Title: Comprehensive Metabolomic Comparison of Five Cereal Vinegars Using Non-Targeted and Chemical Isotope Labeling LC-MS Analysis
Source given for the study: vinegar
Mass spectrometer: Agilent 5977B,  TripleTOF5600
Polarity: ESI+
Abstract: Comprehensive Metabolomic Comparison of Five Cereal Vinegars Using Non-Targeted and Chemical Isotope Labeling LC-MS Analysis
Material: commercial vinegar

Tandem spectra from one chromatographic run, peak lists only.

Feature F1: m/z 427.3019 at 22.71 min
- 337.231 | 0.179
- 427.298 | 1.000

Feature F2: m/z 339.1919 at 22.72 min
- 126.053 | 0.118
- 180.103 | 1.000
- 219.064 | 0.177

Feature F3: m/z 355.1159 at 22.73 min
- 65.041 | 0.062
- 93.072 | 0.074
- 163.056 | 0.196
- 181.067 | 0.361
- 229.040 | 0.348
- 235.077 | 0.157
- 237.049 | 0.138
- 245.070 | 0.080
- 250.972 | 0.364
- 251.074 | 0.162
- 265.048 | 0.250
- 266.999 | 1.000
- 279.070 | 0.085
- 280.066 | 0.214
- 309.062 | 0.090
- 309.171 | 0.180
- 325.076 | 0.230
- 337.244 | 0.094
- 355.113 | 0.746

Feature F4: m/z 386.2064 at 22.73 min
- 128.069 | 0.125
- 151.086 | 0.254
- 152.098 | 0.102
- 165.141 | 0.318
- 193.136 | 0.115
- 221.125 | 0.695
- 369.190 | 0.053
- 386.207 | 1.000

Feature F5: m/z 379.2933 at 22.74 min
- 81.068 | 0.203
- 107.070 | 0.117
- 164.068 | 0.048
- 203.108 | 0.402
- 319.187 | 0.134
- 344.262 | 0.139
- 361.289 | 1.000

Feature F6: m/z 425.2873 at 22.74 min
- 227.035 | 0.755
- 244.038 | 0.071
- 335.221 | 1.000

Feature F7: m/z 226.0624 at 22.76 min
- 55.059 | 0.178
- 56.968 | 0.113
- 71.953 | 0.254
- 81.039 | 0.054
- 95.014 | 0.058
- 156.888 | 0.601
- 183.081 | 0.325
- 194.005 | 0.167
- 209.035 | 0.087
- 210.030 | 1.000

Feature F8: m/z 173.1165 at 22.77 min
- 55.062 | 0.052
- 55.938 | 0.099
- 62.982 | 0.126
- 67.056 | 0.101
- 69.046 | 0.058
- 70.055 | 0.044
- 84.960 | 0.049
- 88.020 | 0.346
- 90.904 | 1.000
- 90.981 | 0.050
- 103.035 | 0.107
- 131.931 | 0.252
- 132.002 | 0.040

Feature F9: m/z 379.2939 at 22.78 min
- 95.081 | 0.220
- 155.088 | 0.094
- 204.959 | 0.108
- 302.222 | 0.065
- 344.265 | 0.628
- 361.207 | 0.071
- 361.277 | 1.000
- 362.267 | 0.071

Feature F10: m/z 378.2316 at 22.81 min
- 122.057 | 0.661
- 149.086 | 0.487
- 157.006 | 1.000
- 197.118 | 0.280

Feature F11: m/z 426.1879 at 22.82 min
- 179.018 | 0.103
- 195.046 | 0.179
- 227.023 | 0.116
- 227.038 | 0.116
- 241.053 | 0.119
- 336.222 | 0.141
- 349.147 | 0.249
- 362.148 | 0.342
- 366.139 | 0.196
- 367.151 | 1.000
- 373.241 | 0.149
- 380.177 | 0.050
- 426.194 | 0.569

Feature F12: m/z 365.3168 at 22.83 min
- 153.071 | 0.225
- 335.255 | 1.000
- 347.148 | 0.678
